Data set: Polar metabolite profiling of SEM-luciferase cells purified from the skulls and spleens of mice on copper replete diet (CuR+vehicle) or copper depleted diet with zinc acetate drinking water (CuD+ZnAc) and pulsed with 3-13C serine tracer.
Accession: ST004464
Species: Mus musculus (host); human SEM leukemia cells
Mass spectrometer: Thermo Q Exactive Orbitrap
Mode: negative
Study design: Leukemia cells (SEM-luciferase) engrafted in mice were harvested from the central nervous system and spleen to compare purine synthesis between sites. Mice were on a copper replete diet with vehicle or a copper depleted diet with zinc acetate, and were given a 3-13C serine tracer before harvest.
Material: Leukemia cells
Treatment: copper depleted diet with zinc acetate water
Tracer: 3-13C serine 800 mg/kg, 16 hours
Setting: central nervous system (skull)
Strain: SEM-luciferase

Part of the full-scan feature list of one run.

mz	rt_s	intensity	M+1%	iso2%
267.074	579	2.3e6	24	-
80.965	579	1.6e6	-	-
911.122	579	1.3e6	63	23
314.029	579	1.2e6	-	-
464.098	579	9.4e5	-	-
116.035	579	6.1e5	-	-
118.999	579	5.3e5	-	-
318.988	579	5.1e5	-	-
207.030	579	3.9e5	-	-
126.986	579	3.4e5	-	-
135.045	579	3.2e5	-	-
382.966	579	2.3e5	-	-
444.033	581	3.1e6	14	-
161.994	581	1.5e6	-	-
141.009	581	1.3e6	-	-
231.028	581	1.0e6	-	-
377.536	581	7.4e5	-	-
175.989	581	6.8e5	-	-
154.981	581	6.2e5	-	-
83.025	581	4.5e5	-	-
124.994	581	3.8e5	-	-
219.051	581	3.6e5	-	-
210.983	581	3.6e5	-	-
179.992	581	3.3e5	-	-
180.005	581	2.6e5	-	-
335.044	581	2.4e5	-	-
187.025	581	2.4e5	-	-
161.036	581	2.4e5	-	-
140.006	582	2.5e6	-	-
555.064	582	1.1e6	39	-
217.990	582	1.1e6	-	-
381.982	582	9.0e5	-	-
630.076	582	7.8e5	-	-
228.997	582	7.6e5	-	-
755.078	582	6.1e5	-	-
139.969	582	5.8e5	-	-
172.025	582	4.0e5	-	-
187.098	582	2.9e5	-	-
140.008	583	1.7e6	-	-
139.967	583	5.9e5	-	-
149.028	583	5.8e5	-	-
370.017	583	5.0e5	-	-
209.020	583	3.7e5	-	-
333.019	583	3.3e5	-	-
802.070	584	1.3e6	-	-
415.038	584	9.2e5	-	-
175.033	584	7.2e5	-	-
943.090	584	6.1e5	-	-
197.972	584	4.4e5	-	-
542.010	584	3.0e5	-	-
869.073	584	2.3e5	-	-
379.009	585	2.3e6	-	-
661.049	585	1.9e6	15	-
520.028	585	1.4e6	-	-
399.044	585	7.7e5	-	-
728.052	585	3.6e5	-	-
223.025	585	3.5e5	-	-
198.005	585	3.3e5	-	-
427.055	586	2.5e6	-	-
400.991	586	1.7e6	-	-
759.028	586	1.5e6	-	-
208.018	586	1.4e6	-	-
197.996	586	9.0e5	-	-
900.047	586	7.5e5	-	-
421.056	586	4.3e5	-	-
365.010	586	3.0e5	-	-
579.964	586	2.6e5	-	-
182.994	586	2.3e5	-	-
335.976	586	2.3e5	-	-
259.971	588	3.6e6	-	-
422.027	588	3.2e6	-	-
618.007	588	2.0e6	12	-
424.043	588	1.8e6	-	-
229.012	588	1.3e6	-	-
379.034	588	1.2e6	-	-
857.006	588	9.1e5	-	-
201.052	588	6.3e5	-	-
602.988	588	6.3e5	-	-
498.968	588	5.4e5	-	-
285.026	588	4.3e5	-	-
276.084	588	4.2e5	-	-
219.063	588	3.9e5	-	-
196.062	588	3.5e5	-	-
365.054	588	3.3e5	-	-
247.046	588	3.1e5	-	-
241.036	588	3.0e5	-	-
197.912	588	2.9e5	-	-
183.030	588	2.6e5	-	-
205.036	588	2.2e5	-	-
376.042	588	2.1e5	-	-
335.967	589	3.8e6	-	-
715.985	589	2.4e6	-	-
357.949	589	2.1e6	-	-
476.986	589	1.6e6	-	-
304.992	589	1.4e6	-	-
197.977	589	9.4e5	-	-
307.008	589	8.1e5	-	-
521.060	589	6.6e5	-	-
178.941	589	5.0e5	-	-
596.945	589	4.5e5	-	-
519.032	589	4.3e5	-	-
326.974	589	4.0e5	-	-
737.965	589	3.4e5	-	-
200.021	589	2.7e5	-	-
411.048	589	2.6e5	-	-
340.061	589	2.4e5	-	-
104.035	589	2.3e5	-	-
288.997	590	2.0e6	-	-
574.964	590	1.7e6	19	-
80.965	590	1.6e6	-	-
277.944	590	1.4e6	-	-
813.963	590	1.3e6	-	-
453.995	590	6.0e5	-	-
381.049	590	5.1e5	-	-
185.009	590	5.0e5	-	-
523.999	590	4.7e5	-	-
326.990	590	4.2e5	-	-
954.981	590	4.1e5	-	-
194.938	590	3.8e5	-	-
138.002	590	2.6e5	-	-
433.944	591	2.3e6	-	-
672.942	591	2.2e6	-	-
158.926	591	2.2e6	-	-
132.947	591	1.5e6	-	-
103.004	591	1.4e6	-	-
578.962	591	1.3e6	-	-
98.974	591	1.1e6	-	-
455.926	591	9.0e5	-	-
493.065	591	3.2e5	-	-
275.945	591	3.2e5	-	-
517.999	591	2.9e5	-	-
202.036	591	2.6e5	-	-
511.076	591	2.5e5	-	-
243.063	591	2.3e5	-	-
280.036	592	1.4e6	-	-
531.920	592	1.3e6	-	-
390.902	592	7.4e5	-	-
770.921	592	7.0e5	-	-
196.951	592	6.8e5	-	-
134.944	592	5.6e5	-	-
694.924	592	4.6e5	-	-
911.938	592	4.1e5	-	-
153.020	592	3.7e5	-	-
629.899	592	3.6e5	-	-
268.984	592	3.6e5	-	-
253.050	592	3.2e5	-	-
378.037	592	3.1e5	-	-
553.903	592	3.0e5	-	-
421.040	592	2.8e5	-	-
366.971	592	2.6e5	-	-
174.947	593	1.7e6	-	-
198.918	593	1.2e6	-	-
118.952	593	8.7e5	-	-
475.991	593	5.5e5	-	-
254.914	593	5.1e5	-	-
141.019	593	5.1e5	-	-
378.013	593	3.8e5	-	-
135.971	593	3.4e5	-	-
236.903	593	2.4e5	-	-
296.983	593	2.2e5	-	-
420.023	594	3.8e6	10	-
87.009	594	3.5e6	-	-
314.906	594	2.9e6	-	-
412.883	594	1.3e6	-	-
273.002	594	9.3e5	-	-
337.042	594	7.6e5	-	-
183.013	594	4.3e5	-	-
232.903	594	3.8e5	-	-
334.881	594	3.7e5	-	-
96.996	594	3.7e5	-	-
173.046	594	3.3e5	-	-
216.015	594	3.3e5	-	-
127.999	594	2.4e5	-	-
197.996	596	9.1e5	-	-
242.177	596	6.6e5	-	-
463.064	596	6.4e5	-	-
246.074	596	4.0e5	-	-
423.162	596	2.8e5	-	-
409.147	596	2.2e5	-	-
492.944	597	2.9e6	24	-
377.018	597	2.3e6	-	-
392.017	597	5.0e5	-	-
166.015	597	5.0e5	-	-
407.084	597	3.9e5	-	-
422.076	597	3.4e5	-	-
266.089	597	2.9e5	-	-
259.023	598	2.2e6	-	-
395.029	598	1.1e6	-	-
261.110	598	1.0e6	-	-
376.022	598	6.7e5	-	-
303.095	598	3.5e5	-	-
314.994	598	3.0e5	-	-
412.871	598	2.2e5	-	-
393.013	599	2.0e6	-	-
277.033	599	1.4e6	-	-
177.004	599	8.8e5	-	-
175.017	599	6.3e5	-	-
215.033	599	6.0e5	-	-
357.001	599	4.8e5	-	-
276.988	599	4.6e5	-	-
